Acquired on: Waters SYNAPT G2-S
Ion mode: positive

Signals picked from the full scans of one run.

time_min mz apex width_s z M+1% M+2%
15.88 512.414 1.6e4 10 1 24 -
15.88 393.307 3.0e3 8 1 24 -
15.88 495.389 2.0e3 5 - - -
15.88 451.324 1.6e3 13 1 22 -
15.91 227.201 8.6e3 13 1 18 -
15.91 556.439 5.6e3 7 1 34 -
15.91 776.533 2.4e3 8 1 40 -
15.91 473.307 2.0e3 9 1 26 -
15.93 644.456 1.0e4 12 1 32 8
15.93 600.430 9.4e3 12 1 30 7
15.93 688.482 7.4e3 9 1 31 11
15.93 556.404 6.4e3 12 1 31 -
15.93 495.351 5.3e3 8 1 19 7
15.93 732.507 4.8e3 8 1 34 9
15.93 539.377 4.4e3 12 1 34 8
15.93 517.332 2.6e3 11 1 33 -
15.93 512.377 2.0e3 13 1 32 -
15.93 600.469 1.9e3 4 - - -
15.93 605.385 1.8e3 8 1 19 -
15.95 583.404 2.4e3 10 1 35 -
15.95 561.359 2.0e3 6 1 31 -
15.96 270.280 1.9e3 5 - - -
16.03 265.158 2.1e3 4 1 23 -
16.08 228.232 4.4e3 4 - - -
16.08 614.482 1.5e3 6 1 44 -
16.11 284.331 4.9e5 4 1 19 2
16.14 330.336 3.8e3 4 1 23 -
16.19 402.408 1.9e3 5 1 30 -
16.20 377.325 1.4e3 4 - - -
16.24 251.047 8.8e3 4 1 13 -
16.28 294.240 2.0e3 5 1 20 -
16.31 272.258 3.3e3 6 - - -
16.33 331.223 2.2e3 8 - - -
16.37 634.449 2.6e3 7 1 27 -
16.38 227.128 1.4e3 7 1 22 -
16.39 590.423 3.6e3 6 1 37 -
16.39 678.476 1.6e3 7 1 38 -
16.39 546.398 6.1e3 8 1 34 7
16.39 397.294 1.7e3 8 1 37 -
16.41 458.346 2.5e3 7 1 37 -
16.41 286.310 3.2e4 4 1 19 2
16.41 502.372 5.2e3 7 1 30 11
16.41 232.075 2.2e3 4 - - -
16.41 485.345 1.5e3 5 1 41 -
16.42 228.232 4.0e3 8 1 12 -
16.42 441.319 2.4e3 6 - - -
16.42 271.154 1.3e3 7 - - -
16.46 282.279 3.1e3 4 1 21 -
16.47 350.265 1.4e3 4 1 22 -
16.49 402.357 4.3e3 6 1 21 -
16.52 360.362 1.6e5 5 1 25 3
16.52 268.300 5.0e3 5 1 18 -
16.52 283.263 1.7e3 9 - - -
16.58 282.279 3.3e3 3 1 18 -
16.58 350.265 1.4e3 3 1 28 -
16.58 247.206 1.4e3 4 - - -
16.63 347.315 2.5e3 5 1 18 -
16.67 464.357 2.9e4 5 1 28 5
16.67 171.138 1.8e4 5 1 11 -
16.67 469.312 1.0e4 6 1 27 -
16.67 447.330 2.8e3 4 1 16 -
16.67 485.286 2.1e3 6 1 38 -
16.70 361.368 1.4e3 8 - - -
16.72 581.241 7.1e3 6 1 32 -
16.72 391.341 5.3e3 4 1 28 -
16.72 525.178 3.8e3 6 1 16 -
16.74 637.303 8.0e4 6 1 34 7
16.74 654.329 1.7e4 6 1 33 7
16.74 659.284 4.7e3 4 1 36 5
16.74 675.258 3.5e3 6 1 34 -
16.74 408.367 1.4e3 4 - - -
16.79 328.320 6.2e3 6 1 24 -
16.81 161.060 1.2e4 5 - - -
16.81 133.065 3.4e3 5 1 14 -
16.81 435.367 2.3e3 6 - - -
16.81 452.393 2.1e3 7 - - -
16.81 313.177 1.3e3 6 - - -
16.86 496.418 2.4e3 5 1 27 -
16.88 269.099 1.4e4 4 1 18 4
16.88 241.180 1.5e3 5 - - -
16.89 690.577 2.6e3 2 - - -
16.89 540.444 1.6e3 5 1 24 -
16.91 337.234 2.0e3 5 - - -
16.92 512.413 4.6e3 4 1 33 8
16.92 556.439 2.5e3 4 1 35 -
16.92 297.240 1.7e3 4 1 20 -
16.92 451.362 1.6e3 4 - - -
16.92 468.387 3.5e3 5 1 29 -
16.94 407.336 2.4e3 4 - - -
16.95 363.310 2.8e3 4 1 27 -
16.96 479.480 1.7e3 13 1 20 -
17.02 296.294 2.2e4 6 1 19 3
17.02 399.357 1.3e4 6 1 26 -
17.08 355.069 1.5e3 6 1 36 27
17.09 161.060 2.4e3 5 - - -
17.15 230.250 1.5e3 3 - - -
17.17 311.255 1.6e3 5 1 27 -
17.17 479.517 1.3e3 30 - - -
17.18 270.278 1.3e3 4 - - -
17.23 440.409 1.4e3 6 1 28 -
17.27 337.270 1.5e3 6 1 19 -
17.29 358.367 6.6e3 5 1 23 -
17.31 479.479 1.6e3 14 - - -
17.32 815.691 1.5e3 5 - - -
17.34 610.182 2.1e3 56 - - -
17.36 343.295 1.3e3 8 - - -
17.56 451.486 1.8e3 7 - - -
17.56 702.546 1.3e3 12 - - -
17.61 300.289 2.8e3 5 - - -
17.67 377.326 1.3e3 5 - - -
17.72 257.267 2.5e3 5 - - -
17.73 256.263 1.4e4 5 - - -
17.78 430.388 3.1e3 6 1 25 -
17.79 388.392 2.9e3 6 1 37 -
17.89 787.666 1.5e3 6 - - -
17.89 481.816 1.4e3 48 - - -
17.89 801.681 1.5e3 26 - - -
17.92 814.685 1.3e3 9 - - -
17.92 815.687 1.7e3 2 - - -
17.93 815.696 1.7e3 27 - - -
17.93 465.502 1.7e3 49 - - -
17.94 449.789 2.7e3 213 - - -
18.10 301.285 2.0e3 63 - - -
18.11 282.279 5.2e3 6 1 19 -
18.11 505.496 1.4e3 30 - - -
18.22 353.266 2.2e3 6 1 29 -
18.23 161.096 2.9e3 6 1 20 -
18.23 249.184 1.8e3 4 - - -
18.23 313.275 1.6e3 4 1 21 -
18.26 313.273 1.7e3 6 1 20 -
18.42 690.583 3.2e3 2 - - -
18.42 813.681 2.0e3 49 - - -
18.42 801.679 1.3e3 12 - - -
18.45 701.552 1.5e3 3 - - -
18.47 315.231 1.9e3 6 - - -
18.48 384.419 2.9e3 5 1 25 -
18.54 540.424 2.8e3 7 1 31 -
18.55 458.471 3.8e4 7 1 33 5
18.57 391.341 1.8e3 5 - - -
18.63 428.392 2.8e3 5 - - -
18.65 324.326 1.3e4 5 1 25 -
18.65 427.388 1.1e4 6 - - -
18.66 333.335 2.1e3 2 - - -
18.68 441.296 1.8e3 8 - - -
18.69 815.696 1.8e3 24 - - -
18.72 505.497 1.3e3 11 - - -
18.77 711.507 1.5e3 59 - - -
18.85 787.664 1.7e3 14 - - -
18.85 801.682 1.5e3 8 - - -
18.86 385.234 1.3e3 6 - - -
18.91 711.512 1.8e3 7 - - -
18.92 813.686 2.2e3 3 - - -
18.97 726.533 2.4e3 14 - - -
18.97 770.557 1.7e3 11 - - -
19.01 682.507 2.6e3 17 1 54 -
19.02 309.279 2.1e3 19 - - -
19.03 479.517 1.4e3 14 - - -
19.03 638.481 2.4e3 13 1 42 -
19.04 594.456 1.5e3 8 1 45 -
19.04 577.430 1.3e3 8 - - -
19.11 701.541 2.2e3 4 - - -
19.11 481.816 1.4e3 10 - - -
19.15 813.689 1.6e3 3 - - -
19.19 283.263 1.8e3 8 1 27 -
19.19 691.589 1.5e3 4 - - -
19.21 284.294 1.7e3 8 1 25 -
19.33 479.481 1.9e3 43 - - -
19.33 250.178 1.3e3 4 - - -
19.35 787.666 1.6e3 5 - - -
19.37 701.549 2.2e3 6 - - -
19.45 451.486 2.1e3 32 - - -
19.51 801.681 1.8e3 43 - - -
19.51 369.351 1.1e4 139 1 27 5
19.51 293.211 6.0e3 127 1 22 -
19.51 717.520 1.7e3 10 1 62 19
19.52 701.544 4.7e3 8 1 43 18
19.58 656.580 1.5e3 15 - - -
19.58 702.543 1.5e3 3 - - -
19.62 815.690 1.7e3 2 - - -
19.66 813.682 2.2e3 3 - - -
19.68 885.365 2.1e3 6 1 58 19
19.68 611.182 1.6e3 32 - - -
19.73 284.295 1.8e4 6 1 21 -
19.73 815.688 1.6e3 9 - - -
19.79 701.553 1.4e3 3 - - -
19.83 383.330 2.2e3 39 - - -
19.85 505.496 1.6e3 38 - - -
19.88 711.508 1.9e3 20 - - -
19.95 816.700 1.5e3 5 - - -
19.95 612.180 1.3e3 9 1 41 -
20.14 430.243 2.5e3 5 - - -
20.14 803.540 1.4e3 4 1 50 24
20.16 163.039 2.2e4 7 1 9 1
20.16 413.265 2.1e4 7 1 28 5
20.16 149.024 1.6e4 6 - - -
20.16 391.283 2.0e3 5 1 31 -
20.16 429.239 8.9e3 7 - - -
20.16 167.034 2.3e3 6 - - -
20.16 279.159 1.5e3 5 - - -
20.17 150.027 1.6e3 7 - - -
20.21 711.516 1.9e3 2 - - -
20.30 393.297 2.3e3 8 1 25 -
20.42 383.331 2.2e3 2 - - -
20.43 787.670 1.4e3 6 - - -
20.46 656.580 1.6e3 24 - - -
20.48 341.304 1.4e3 7 1 20 -
20.59 787.666 1.5e3 22 - - -
20.67 412.451 2.5e3 5 1 25 -
20.69 813.696 1.3e3 3 - - -
20.71 702.549 1.3e3 7 - - -
20.72 486.502 2.7e4 6 1 37 5
20.75 815.694 2.6e3 31 - - -
20.89 787.665 1.6e3 16 - - -
21.03 505.496 1.7e3 61 - - -
21.06 801.681 1.8e3 4 - - -
21.07 611.182 1.6e3 22 - - -
21.16 801.678 1.4e3 7 - - -
21.19 465.502 2.0e3 32 - - -
21.26 815.698 2.2e3 12 - - -
21.32 656.580 1.5e3 12 - - -
21.33 801.679 1.6e3 16 - - -
21.34 701.551 1.4e3 3 - - -
21.36 815.693 2.3e3 7 - - -
21.36 611.182 1.6e3 9 - - -
21.40 815.701 2.3e3 3 - - -
21.43 801.688 1.5e3 13 - - -
21.54 656.584 1.4e3 8 1 31 -
21.69 612.181 1.4e3 21 - - -
21.70 815.705 1.5e3 7 1 18 -
21.77 691.582 2.8e3 31 - - -
21.77 787.665 1.6e3 19 - - -
21.78 711.508 2.2e3 64 - - -
21.84 813.688 1.6e3 2 - - -
21.85 815.694 2.3e3 15 - - -
21.91 813.690 1.5e3 2 - - -
21.94 656.579 1.6e3 13 - - -
21.94 815.699 2.0e3 6 - - -
21.94 801.681 1.7e3 33 - - -
21.95 383.331 2.7e3 9 - - -
22.03 801.672 1.6e3 6 - - -
22.09 611.188 1.4e3 3 - - -
22.15 801.674 1.4e3 7 - - -
22.16 611.181 1.6e3 5 - - -
22.20 441.296 1.1e4 44 1 29 -
22.20 701.543 1.3e3 16 - - -
22.21 787.661 1.6e3 13 - - -
22.38 457.270 4.9e3 44 1 33 -
22.40 419.314 2.6e3 30 - - -
22.41 833.237 1.4e3 35 - - -
22.45 816.699 1.5e3 9 - - -
22.46 451.485 1.5e3 51 - - -
22.54 815.700 2.3e3 7 - - -
22.62 383.330 2.8e3 163 - - -
22.62 451.489 1.4e3 3 - - -
22.65 815.702 1.8e3 3 - - -
22.74 711.513 1.9e3 3 - - -
22.83 611.186 1.4e3 3 - - -
22.86 312.326 3.2e3 9 - - -
22.88 787.661 1.4e3 4 - - -
22.93 935.640 3.7e3 7 - - -
22.97 936.644 1.6e3 6 1 28 -
22.98 934.637 5.6e3 7 - - -
22.98 955.567 3.3e3 8 1 52 -
22.98 711.508 2.1e3 15 - - -
22.98 419.315 1.4e3 20 - - -
23.09 934.639 1.7e3 8 - - -
23.16 801.681 1.7e3 18 - - -
23.30 711.508 2.4e3 34 - - -
23.37 338.341 1.7e4 9 1 22 -
23.37 360.323 3.2e3 11 1 23 -
23.37 321.315 1.7e3 8 1 32 -
23.49 451.486 1.5e3 19 - - -
23.51 801.681 1.9e3 11 - - -
23.57 787.664 1.4e3 42 1 31 -
23.59 691.590 1.6e3 3 1 33 -
23.60 505.496 1.7e3 34 - - -
23.62 833.235 1.3e3 19 - - -
23.65 479.481 2.2e3 136 - - -
23.77 611.182 2.0e3 11 - - -
23.81 712.511 1.5e3 3 - - -
23.82 455.312 3.3e3 60 - - -
23.82 471.286 1.3e3 18 - - -
23.83 338.341 1.5e3 8 1 29 -
23.84 832.236 1.7e3 70 - - -
24.00 801.673 1.7e3 14 - - -
24.03 471.285 1.5e3 31 1 42 -
24.03 816.697 1.4e3 20 1 27 -
24.03 833.234 1.4e3 19 1 74 -
24.04 440.481 2.6e3 9 1 37 -
24.13 514.533 3.2e4 9 1 40 7
24.33 656.578 1.7e3 4 - - -
24.33 813.688 1.5e3 6 - - -
24.34 505.497 1.8e3 25 - - -
24.49 457.269 1.4e3 29 - - -
24.54 832.236 1.8e3 24 - - -
24.54 663.445 1.4e3 3 - - -
24.55 787.663 1.4e3 6 - - -
24.57 815.704 1.8e3 2 - - -
24.62 451.482 1.3e3 6 - - -
24.73 301.285 2.0e3 81 - - -
24.73 656.585 1.4e3 4 - - -
24.74 612.181 1.4e3 9 - - -
24.75 441.298 2.1e3 5 1 33 -
24.84 711.515 1.8e3 4 - - -
24.92 815.706 1.8e3 8 - - -
24.93 479.518 2.0e3 65 - - -
25.01 801.680 1.6e3 14 - - -
25.01 663.452 9.2e3 32 1 47 12
25.01 833.238 2.0e3 21 1 78 -
25.08 712.511 1.3e3 17 - - -
25.10 834.226 1.3e3 7 - - -
25.32 816.699 1.6e3 11 - - -
25.34 826.623 1.4e3 12 - - -
25.53 712.512 1.3e3 28 - - -
25.56 815.696 3.0e3 59 - - -
25.58 452.393 1.4e3 7 1 24 -
25.76 782.596 1.6e3 25 1 52 -
25.77 514.532 1.5e3 13 - - -
25.81 813.681 1.6e3 28 - - -
25.84 738.571 1.9e3 14 - - -
25.91 835.235 2.6e3 15 1 28 -
26.01 469.327 2.1e3 63 - - -
26.04 449.791 1.4e3 5 - - -
26.04 836.240 1.4e3 4 - - -
26.06 695.538 1.3e3 12 - - -
26.08 536.163 1.4e3 14 - - -
26.11 835.248 1.7e3 7 - - -
26.28 285.334 2.5e3 31 - - -
26.29 813.681 1.6e3 25 - - -
26.29 711.508 2.6e3 52 - - -
26.29 695.541 1.6e3 13 - - -
26.30 493.496 1.4e3 15 - - -
26.31 834.236 6.1e3 70 - - -
26.32 815.696 3.2e3 22 - - -
26.43 479.521 1.5e3 6 - - -
26.43 801.672 1.4e3 9 - - -
26.43 514.532 1.3e3 41 - - -
26.46 833.238 6.8e3 83 - - -
26.46 835.236 2.9e3 31 - - -
26.50 832.237 8.0e3 87 - - -
26.51 367.335 1.6e3 31 - - -
26.55 836.235 1.5e3 44 - - -
26.57 505.498 1.6e3 7 - - -
26.59 801.678 1.6e3 16 - - -
26.75 801.681 1.6e3 44 - - -
26.78 815.705 1.5e3 3 - - -
26.78 684.194 1.3e3 3 - - -
26.79 691.583 3.8e3 161 1 16 -
26.85 816.701 1.4e3 18 - - -
26.96 813.682 1.6e3 35 - - -
27.01 835.241 2.1e3 5 - - -
27.16 656.585 1.5e3 13 - - -
27.33 297.045 1.3e3 26 - - -
27.43 371.064 3.6e3 30 - - -
27.43 685.201 1.8e4 32 - - -
27.43 688.197 2.8e3 27 - - -
27.43 237.079 1.6e3 33 1 22 -
27.43 357.012 1.5e3 19 1 40 -
27.44 469.326 1.3e3 11 - - -
27.45 684.200 2.9e4 32 - - -
27.45 686.199 1.4e4 32 1 46 -
27.50 656.580 1.7e3 23 - - -
27.50 355.069 1.8e3 18 - - -
27.52 834.235 2.7e3 13 - - -
27.68 612.180 1.6e3 21 1 46 -
27.70 493.496 1.4e3 29 - - -
27.71 340.356 1.8e3 15 - - -
27.73 815.683 1.4e3 2 - - -
27.77 712.511 1.3e3 7 - - -
27.86 815.696 3.4e3 78 - - -
28.00 834.242 1.5e3 5 - - -
28.00 370.354 1.4e3 16 - - -
28.16 514.533 1.3e3 36 - - -
28.24 813.682 1.6e3 14 - - -
28.25 711.508 2.7e3 87 - - -
28.25 833.242 1.3e3 2 - - -
28.26 493.534 1.4e3 11 1 38 -
28.27 816.701 1.6e3 30 - - -
28.35 505.496 1.7e3 71 - - -
28.39 449.789 1.8e3 45 - - -
28.49 611.183 2.8e3 122 - - -
28.49 394.346 1.0e4 12 1 33 6
28.59 815.694 2.9e3 15 - - -
28.71 656.580 1.8e3 68 1 43 -
28.71 813.680 1.5e3 11 - - -
28.72 686.205 1.4e3 2 - - -
28.74 712.511 1.6e3 12 1 30 -
28.78 465.502 2.1e3 391 - - -
28.78 801.679 1.4e3 9 - - -
28.81 449.792 1.6e3 7 - - -
28.87 383.329 1.4e3 8 - - -
28.89 230.247 2.0e3 3 - - -
28.95 449.789 1.6e3 51 - - -
29.04 281.051 2.6e3 15 - - -
29.04 371.064 2.3e3 12 1 35 22
29.04 540.161 1.4e3 11 - - -
29.07 536.163 2.8e4 14 1 49 34
29.07 237.079 5.7e3 13 1 22 10
29.07 519.137 3.3e3 12 1 48 38
29.07 503.105 2.4e3 12 1 39 33
